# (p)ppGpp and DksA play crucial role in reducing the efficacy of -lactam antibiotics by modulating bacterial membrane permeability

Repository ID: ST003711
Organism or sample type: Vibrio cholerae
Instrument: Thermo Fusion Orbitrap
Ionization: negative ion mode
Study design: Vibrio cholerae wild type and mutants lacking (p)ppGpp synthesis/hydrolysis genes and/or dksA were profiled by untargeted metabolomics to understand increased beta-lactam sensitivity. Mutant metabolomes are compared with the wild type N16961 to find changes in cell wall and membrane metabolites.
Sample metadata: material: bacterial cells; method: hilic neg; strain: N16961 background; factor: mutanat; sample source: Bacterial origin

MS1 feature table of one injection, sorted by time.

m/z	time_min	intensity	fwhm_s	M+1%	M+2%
378.7914	5.96	7.3e3	7	-	-
133.0782	5.96	5.7e3	9	-	-
352.9970	5.99	4.8e4	9	-	-
354.9940	5.99	2.5e4	11	-	-
539.2657	5.99	1.9e4	7	62	-
356.9927	5.99	1.8e4	11	-	-
471.2395	5.99	1.8e4	7	-	-
133.0303	5.99	1.2e4	16	-	-
373.1730	5.99	1.1e4	12	-	-
132.9239	5.99	1.0e4	7	-	-
133.1044	5.99	9.2e3	12	-	-
766.1080	5.99	9.1e3	7	-	-
138.0238	5.99	6.6e3	7	-	-
337.0447	5.99	5.5e3	7	-	-
257.9345	6.02	4.7e4	5	-	-
72.9929	6.02	3.8e4	16	-	-
186.0174	6.02	2.9e4	7	-	-
378.0979	6.02	2.3e4	9	-	-
357.2509	6.02	2.3e4	9	-	-
353.0598	6.02	1.3e4	7	-	-
331.9479	6.02	1.1e4	9	-	-
90.0276	6.02	6.2e3	14	-	-
406.9668	6.05	5.0e4	5	-	-
302.5337	6.05	4.6e4	7	-	-
264.0727	6.05	4.6e4	7	-	-
538.0464	6.05	4.6e4	7	-	-
281.9789	6.05	4.1e4	11	-	-
358.1441	6.05	4.1e4	7	-	-
644.0309	6.05	3.8e4	7	-	-
390.9929	6.05	3.2e4	7	-	-
132.9959	6.05	3.1e4	7	-	-
596.0207	6.05	2.2e4	7	-	-
132.9980	6.05	1.3e4	16	-	-
332.1466	6.05	1.2e4	16	-	-
116.0715	6.08	6.1e4	60	-	-
165.0193	6.08	4.9e4	21	-	-
373.1003	6.08	4.2e4	7	-	-
245.9713	6.08	4.0e4	7	-	-
523.1685	6.08	4.0e4	7	-	-
228.0489	6.08	3.9e4	9	-	-
183.9707	6.08	3.9e4	5	-	-
646.2583	6.08	3.9e4	7	-	-
455.0977	6.08	3.7e4	11	-	-
134.8660	6.08	3.1e4	9	-	-
246.0621	6.08	2.9e4	7	-	-
246.1096	6.08	2.7e4	5	-	-
175.0247	6.08	2.5e4	7	-	-
500.0903	6.08	2.3e4	7	-	-
136.8631	6.08	2.1e4	7	-	-
209.0092	6.08	1.9e4	11	-	-
230.0074	6.08	1.8e4	9	-	-
181.9860	6.08	1.6e4	12	-	-
360.0706	6.08	1.5e4	7	-	-
302.1359	6.08	1.5e4	18	-	-
420.0899	6.08	1.4e4	11	-	-
175.0611	6.08	1.3e4	57	-	-
173.5507	6.08	8.4e3	16	-	-
163.0247	6.08	8.2e3	9	-	-
133.0513	6.08	5.8e3	11	-	-
146.0292	6.11	5.3e4	9	-	-
145.5773	6.11	5.2e4	5	-	-
330.0611	6.11	4.0e4	11	-	-
134.8646	6.11	3.6e4	9	-	-
712.8433	6.11	3.2e4	7	59	-
244.0138	6.11	3.2e4	9	-	-
231.0987	6.11	3.0e4	7	-	-
123.9020	6.11	2.8e4	11	-	-
246.0175	6.11	2.5e4	18	-	-
224.0677	6.11	2.4e4	7	-	-
260.0890	6.11	2.2e4	9	-	-
215.1038	6.11	2.2e4	7	-	-
389.0792	6.11	2.1e4	7	-	-
145.0141	6.11	2.0e4	16	-	-
256.0230	6.11	2.0e4	9	-	-
179.0197	6.11	1.7e4	25	-	-
133.4234	6.11	1.6e4	11	-	-
132.6070	6.11	1.5e4	14	-	-
243.0277	6.11	1.5e4	14	-	-
186.0407	6.11	1.4e4	9	-	-
208.0017	6.11	1.4e4	12	-	-
118.9985	6.11	1.4e4	18	-	-
406.5431	6.11	1.3e4	7	-	-
125.9001	6.11	1.2e4	9	-	-
288.1203	6.11	1.2e4	9	-	-
125.8993	6.11	7.7e3	19	-	-
245.0433	6.11	7.3e3	12	-	-
356.0157	6.14	5.7e4	7	-	-
376.0654	6.14	5.5e4	9	-	-
266.9583	6.14	4.4e4	5	-	-
526.1181	6.14	3.7e4	7	-	-
402.6679	6.14	3.3e4	7	-	-
354.0001	6.14	2.9e4	7	-	-
431.1044	6.14	2.8e4	7	-	-
274.1047	6.14	2.6e4	9	-	-
765.1012	6.14	2.4e4	9	-	-
420.9963	6.14	2.2e4	7	-	-
110.9851	6.14	2.0e4	12	-	-
287.0176	6.14	1.3e4	12	-	-
185.0567	6.14	1.2e4	7	-	-
192.9908	6.14	1.1e4	16	-	-
